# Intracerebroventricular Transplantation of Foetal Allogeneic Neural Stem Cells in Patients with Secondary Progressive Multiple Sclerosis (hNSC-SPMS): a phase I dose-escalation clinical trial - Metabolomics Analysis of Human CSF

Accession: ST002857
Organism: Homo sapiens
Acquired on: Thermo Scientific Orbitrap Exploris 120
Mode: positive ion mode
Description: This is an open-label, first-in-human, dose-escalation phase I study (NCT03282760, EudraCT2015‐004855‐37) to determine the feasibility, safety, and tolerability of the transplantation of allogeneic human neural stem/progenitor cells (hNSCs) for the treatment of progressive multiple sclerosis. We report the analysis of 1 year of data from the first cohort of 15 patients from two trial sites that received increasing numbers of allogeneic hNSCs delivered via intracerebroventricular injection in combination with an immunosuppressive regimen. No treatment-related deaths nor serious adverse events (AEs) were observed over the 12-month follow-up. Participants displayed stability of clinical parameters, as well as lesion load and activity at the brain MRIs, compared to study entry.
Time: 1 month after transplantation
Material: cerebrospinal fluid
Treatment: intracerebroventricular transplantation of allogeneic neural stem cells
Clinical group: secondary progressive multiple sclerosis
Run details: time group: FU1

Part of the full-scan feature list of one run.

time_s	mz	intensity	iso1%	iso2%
39	974.8137	1.6e6	-	-
39	669.3719	1.5e6	8	-
39	793.8478	1.5e6	51	-
39	657.8730	1.4e6	-	-
39	771.3528	1.4e6	124	-
39	703.3655	1.3e6	17	-
39	559.1316	1.3e6	46	30
39	805.3467	1.3e6	-	-
39	710.8506	1.3e6	19	-
39	744.8446	1.2e6	-	-
39	635.3781	1.1e6	-	-
39	676.8567	9.5e5	-	-
39	633.1505	9.0e5	53	-
39	873.3341	8.5e5	16	-
39	226.9514	1.1e8	3	1
39	90.9768	3.4e7	1	-
39	430.9138	3.2e7	7	3
39	362.9264	2.9e7	5	2
39	158.9641	2.4e7	2	1
39	498.9014	2.2e7	8	3
39	294.9389	1.0e7	5	-
39	242.9254	4.5e6	-	-
39	446.8878	1.9e6	-	-
39	378.9004	1.6e6	-	-
39	514.8753	1.1e6	-	-
39	582.8630	9.8e5	-	-
39	310.9129	7.7e5	-	-
39	420.8851	9.4e6	-	-
40	216.9227	4.4e7	3	32
40	352.8976	8.3e6	-	-
40	410.8563	6.6e6	-	-
40	342.8688	5.4e6	-	-
40	468.8150	3.6e6	-	-
40	344.8658	3.5e6	-	-
40	470.8120	3.0e6	-	-
40	219.0828	2.8e6	-	-
40	354.8947	2.7e6	-	-
40	284.9101	2.6e6	-	-
40	232.8966	2.4e6	-	-
40	197.1009	1.4e6	-	-
40	189.1597	1.1e6	-	-
40	262.9156	8.8e5	-	-
40	234.8938	8.5e5	-	-
40	400.8275	4.5e6	-	-
40	402.8245	4.5e6	-	-
40	390.7987	4.4e6	-	-
40	332.8400	4.1e6	-	-
40	334.8371	3.9e6	-	-
40	274.8813	3.7e6	-	-
40	394.7927	2.8e6	-	-
40	276.8784	2.3e6	-	-
40	148.9353	1.5e6	-	-
40	206.8939	1.3e7	-	-
40	208.8909	8.4e6	-	-
40	266.8495	6.2e6	-	-
40	264.8525	6.2e6	-	-
40	382.7668	5.5e6	-	-
40	392.7957	5.4e6	-	-
40	324.8082	5.1e6	-	-
40	322.8111	4.1e6	-	-
40	440.7255	4.1e6	-	-
40	384.7639	3.7e6	-	-
40	450.7543	3.5e6	-	-
40	380.7698	3.4e6	-	-
40	442.7225	3.3e6	-	-
40	326.8053	2.5e6	-	-
40	508.7130	2.4e6	-	-
40	448.7573	2.3e6	-	-
40	438.7284	2.2e6	-	-
40	510.7101	2.1e6	-	-
40	268.8466	2.0e6	-	-
40	444.7196	1.5e6	-	-
40	210.8880	1.3e6	-	-
40	506.7159	1.3e6	-	-
40	222.8678	1.2e6	-	-
40	386.7609	1.1e6	-	-
40	398.7408	8.7e5	-	-
40	224.8649	8.6e5	-	-
40	80.9479	3.2e7	-	-
40	256.8207	1.3e7	-	-
40	82.9450	1.2e7	-	-
40	254.8237	1.0e7	-	-
40	314.7793	7.1e6	-	-
40	258.8177	6.4e6	-	-
40	198.8621	5.9e6	-	-
40	196.8650	5.8e6	-	-
40	138.9065	4.4e6	-	-
40	316.7764	4.3e6	-	-
40	312.7823	4.2e6	-	-
40	96.9219	3.3e6	-	-
40	140.9035	2.8e6	-	-
40	498.6842	2.8e6	-	-
40	500.6813	2.7e6	-	-
40	200.8592	2.0e6	-	-
40	558.6398	1.9e6	-	-
40	556.6428	1.6e6	-	-
40	502.6782	1.4e6	-	-
40	318.7734	1.4e6	-	-
40	496.6871	1.3e6	-	-
40	560.6369	1.3e6	-	-
40	272.7947	1.1e6	-	-
40	664.5285	8.8e5	-	-
40	188.1757	8.2e5	-	-
41	372.7379	7.4e6	-	-
41	169.0583	7.0e6	6	-
41	374.7350	6.2e6	-	-
41	432.6936	5.7e6	-	-
41	430.6966	5.6e6	-	-
41	191.0402	4.9e6	5	-
41	490.6524	3.9e6	-	-
41	175.1189	3.7e6	8	-
41	370.7409	3.5e6	-	-
41	488.6553	3.5e6	-	-
41	434.6907	2.9e6	-	-
41	428.6995	2.8e6	-	-
41	548.6111	2.7e6	-	-
41	376.7321	2.4e6	-	-
41	492.6494	2.3e6	-	-
41	782.4427	2.2e6	-	-
41	606.5698	2.1e6	-	-
41	546.6140	2.0e6	-	-
41	550.6082	2.0e6	-	-
41	608.5668	1.8e6	-	-
41	604.5727	1.7e6	-	-
41	780.4455	1.6e6	-	-
41	784.4396	1.5e6	-	-
41	260.8148	1.3e6	-	-
41	486.6583	1.3e6	-	-
41	248.9989	1.2e6	-	-
41	388.7119	1.1e6	-	-
41	446.6706	1.1e6	-	-
41	448.6677	9.6e5	-	-
41	552.6053	8.9e5	-	-
41	494.6464	8.9e5	-	-
41	436.6876	8.8e5	-	-
41	390.7090	8.6e5	-	-
41	610.5637	8.5e5	-	-
41	778.4485	8.5e5	-	-
41	188.1393	8.2e5	-	-
41	306.9575	8.2e5	-	-
41	364.9161	7.7e5	-	-
41	203.0525	8.5e7	6	1
41	147.0764	1.7e7	5	-
41	104.1071	1.4e7	5	-
41	205.0681	9.0e6	7	-
41	383.1159	4.7e6	17	-
41	130.0499	4.4e6	-	-
41	318.9698	3.9e6	7	69
41	494.8428	3.4e6	6	63
41	219.0265	3.3e6	-	-
41	175.0576	3.0e6	-	-
41	376.9284	3.0e6	8	100
41	492.8458	2.1e6	-	-
41	670.7161	1.1e6	-	-
41	668.7189	9.9e5	-	-
41	610.7600	9.7e5	-	-
41	120.0656	8.7e5	-	-
41	380.9226	8.3e5	-	-
41	552.8016	8.3e5	-	-
41	554.7985	8.2e5	-	-
41	114.0663	3.0e7	5	-
41	162.1124	2.9e7	8	-
42	74.0601	1.7e7	1	-
42	227.1250	1.5e7	9	-
42	136.0482	6.8e6	-	-
42	76.0757	2.9e6	-	-
42	249.1070	1.8e6	-	-
42	316.1115	8.5e5	-	-
42	132.0768	2.1e7	4	1
42	154.0587	3.3e6	-	-
42	181.0083	1.7e6	-	-
42	140.0682	8.7e5	-	-
42	121.0721	5.8e6	-	-
42	198.0873	8.1e5	-	-
42	244.0791	8.0e5	-	-
42	215.0161	2.9e7	7	-
42	204.1229	2.3e7	10	-
42	236.9981	1.1e7	7	-
42	118.0864	7.6e6	5	6
42	229.1546	6.2e6	-	-
42	169.0356	5.3e6	-	-
42	241.1546	4.0e6	12	-
42	262.1284	3.0e6	13	-
42	182.0811	2.7e6	-	-
42	247.0424	2.5e6	8	5
42	160.1332	2.3e6	-	-
42	177.0393	1.9e6	-	-
42	221.0032	1.8e6	-	-
42	150.0583	1.2e6	-	-
42	163.1229	1.1e6	-	-
42	218.1386	1.1e6	-	-
42	303.5738	1.0e6	23	-
42	304.5752	1.0e6	-	-
42	302.5727	9.8e5	-	-
42	384.1147	9.1e5	-	-
42	303.0738	8.9e5	27	-
42	276.1440	8.8e5	-	-
42	267.0587	8.5e5	-	-
43	132.1019	9.9e6	6	-
43	130.0500	3.5e6	5	-
43	166.0862	3.4e6	9	-
43	261.0580	2.0e6	8	-
43	258.9800	1.5e6	-	-
43	86.0965	1.3e6	-	-
53	172.9770	2.0e6	3	-
54	169.0356	2.3e6	5	-
54	150.0584	1.2e6	-	-
54	215.0161	3.0e7	7	1
54	210.0609	2.5e6	-	-
54	437.9729	1.9e6	42	-
54	287.9801	1.5e6	7	32
54	129.0184	1.4e6	-	-
54	335.9775	1.0e6	10	-
55	331.2844	1.6e6	-	-
55	242.9825	1.4e6	7	-
55	177.1022	3.4e7	11	-
55	130.0500	2.2e6	5	-
55	371.1013	1.9e6	24	18
55	145.0496	9.4e5	-	-
55	182.0811	2.8e6	9	-
57	172.9770	1.9e6	4	-
60	132.1020	5.7e6	7	-
60	86.0966	8.6e5	3	-
64	99.5124	2.2e6	-	-
64	100.5101	8.3e5	-	-
66	463.1308	8.0e5	-	-
68	90.5260	9.1e5	-	-
68	232.9801	1.1e6	5	4
84	158.9613	4.9e6	3	1
84	176.9719	9.3e5	3	-
84	171.9930	7.7e5	4	-
88	166.0863	3.1e6	10	-
99	186.9562	1.6e6	-	-
104	384.1151	1.8e6	13	-
106	207.1104	2.5e6	9	-
107	185.1284	2.9e6	10	-
107	172.1330	1.4e8	10	-
107	154.1227	8.7e6	10	-
107	170.1177	6.8e6	10	-
107	205.0972	6.4e6	12	-
107	188.0706	5.3e6	11	-
107	194.1151	1.2e6	-	-
107	192.0995	1.2e6	10	-
107	181.0720	1.6e7	8	-
107	95.0606	3.3e6	4	-
107	74.0965	2.9e6	3	-
109	130.1591	1.1e6	9	-
110	241.2037	1.5e6	-	-
110	195.0876	4.8e7	8	-
110	490.3226	1.0e6	-	-
110	446.2962	8.5e5	-	-
110	197.1284	1.0e6	-	-
110	74.0965	2.3e6	-	-
110	416.2856	1.0e6	-	-
110	202.0475	9.5e5	-	-
110	421.2410	9.0e5	-	-
110	118.0864	7.8e5	-	-
111	460.3118	2.0e6	-	-
111	465.2672	1.7e6	-	-
111	504.3382	2.1e6	-	-
111	509.2935	1.6e6	-	-
111	548.3644	1.5e6	-	-
111	180.1019	1.3e6	-	-
111	403.2328	4.3e6	-	-
111	553.3198	1.2e6	-	-
111	592.3907	1.1e6	-	-
111	597.3462	9.4e5	-	-
111	146.0601	1.0e6	-	-
112	479.2829	1.1e6	-	-
112	211.1441	3.0e6	10	-
112	518.3537	1.8e6	-	-
112	562.3800	1.8e6	30	-
112	523.3092	1.5e6	-	-
112	567.3354	1.5e6	25	-
112	474.3275	1.0e6	-	-
113	611.3617	1.4e6	25	-
113	606.4064	1.4e6	-	-
113	655.3881	9.2e5	-	-
113	650.4326	9.1e5	-	-
113	171.0992	3.6e6	7	-
114	98.5122	5.7e6	-	-
114	620.4220	1.1e6	30	-
114	625.3775	1.1e6	33	-
114	576.3957	1.1e6	25	-
114	581.3512	1.0e6	30	-
114	409.7578	1.0e6	37	-
114	387.7447	9.7e5	37	-
114	669.4039	9.7e5	30	-
114	664.4485	9.4e5	31	-
114	431.7710	8.0e5	45	-
114	113.9639	1.2e6	-	-
115	384.0825	7.9e5	-	-
116	438.7788	8.4e5	-	-
116	394.7525	8.2e5	-	-
116	416.7657	7.9e5	49	-
116	182.9851	3.1e6	2	10
116	111.0204	2.3e6	-	-
116	141.9587	1.4e6	-	-
116	90.9768	1.1e6	-	-
116	112.0181	8.4e5	-	-
117	167.0554	6.9e6	4	7
117	149.0449	5.6e6	5	7
117	190.0714	3.6e6	6	7
117	154.9902	1.4e6	-	-
117	168.0550	7.7e5	-	-
117	185.1148	5.4e6	8	-
117	163.1329	9.7e5	9	-
118	404.2362	1.1e6	-	-
118	229.1410	8.7e5	10	-
118	110.0202	7.5e6	-	-
119	114.0735	1.2e7	-	-
119	89.5069	3.4e6	-	-
119	274.2741	3.7e6	18	-
119	144.9822	9.6e6	5	50
120	405.2847	8.3e5	23	-
120	226.1802	1.1e6	-	-
120	244.1908	9.3e5	-	-
121	427.2667	5.3e6	24	4
121	300.2897	1.6e6	16	-
121	387.2742	9.7e5	26	-
122	425.2148	1.6e6	-	-
123	227.1642	1.1e6	-	-
124	295.2268	1.9e6	22	-
124	353.2299	4.7e6	18	2
124	331.2480	4.0e6	19	1
124	299.1102	2.3e6	14	-
124	776.2329	9.2e5	-	-
124	313.2374	9.0e5	16	-
124	427.2667	5.3e6	24	3
124	451.2305	2.6e6	24	-
124	339.0543	1.0e6	-	-
124	405.2847	9.9e5	22	-
126	781.1884	1.3e6	64	50
127	250.1778	8.5e5	17	-
127	213.1461	1.1e6	10	-
127	223.0636	7.0e7	-	-
127	224.0637	1.4e7	5	5
127	226.9514	1.1e7	3	1
127	90.9768	8.9e6	-	-
127	225.0605	7.3e6	5	3
127	182.9851	4.6e6	5	8
127	158.9641	4.2e6	12	-
127	362.9264	1.9e6	5	-
127	141.9586	1.8e6	-	-
127	248.0589	1.5e6	4	9
127	430.9138	1.3e6	5	-
127	216.9228	1.3e6	-	-
127	135.0030	1.2e6	-	-
127	294.9389	1.2e6	4	-
127	445.1201	1.1e6	34	22
127	207.0321	8.2e5	-	-
127	304.8943	7.8e5	-	-
128	264.0902	1.3e6	-	-
128	263.0562	9.1e5	4	9
128	353.2299	7.0e6	18	-
128	331.2480	3.1e6	21	-
128	279.0934	1.4e6	-	-
128	295.2268	1.2e6	16	-
128	313.2374	7.9e5	-	-
128	154.9902	8.2e5	-	-
128	301.0753	7.8e5	-	-
129	437.1936	4.3e6	24	-
129	415.2117	1.1e6	25	-
129	299.1041	9.2e5	-	-
129	489.0713	7.9e5	33	20
130	98.5122	2.5e6	-	-
130	111.1170	8.0e5	-	-
130	173.1648	7.7e5	-	-
130	110.0202	5.2e6	-	-
130	90.9768	2.2e6	-	-
130	89.5069	1.7e6	-	-
131	158.1540	2.3e6	8	-
131	397.2011	1.7e6	23	-
131	235.0690	8.2e5	20	-
131	415.2115	1.0e8	26	4
131	437.1934	8.6e7	26	4
131	432.2382	4.6e7	27	4
131	851.3980	2.6e7	54	15
131	846.4427	1.1e7	53	15
131	531.2744	8.0e6	38	-
131	460.2696	5.7e6	29	4
131	355.0700	2.9e6	-	-
131	281.1384	2.8e6	15	-
131	458.2540	2.5e6	27	-
131	413.0732	2.4e6	29	17
131	488.3008	1.5e6	28	-
131	119.0845	1.4e6	-	-
131	442.1710	1.3e6	55	-
131	453.1676	1.3e6	27	7
131	255.5823	1.2e6	28	-
131	295.1176	1.2e6	11	-
131	373.0806	9.1e5	-	-
131	299.1490	8.7e5	16	-
131	119.0859	8.1e5	-	-
132	505.1812	1.3e6	24	5
132	295.1904	8.8e5	-	-
132	271.1880	7.7e5	17	-
132	74.0965	2.4e6	4	-
133	116.0528	1.3e6	-	-
133	185.1356	8.4e5	9	-
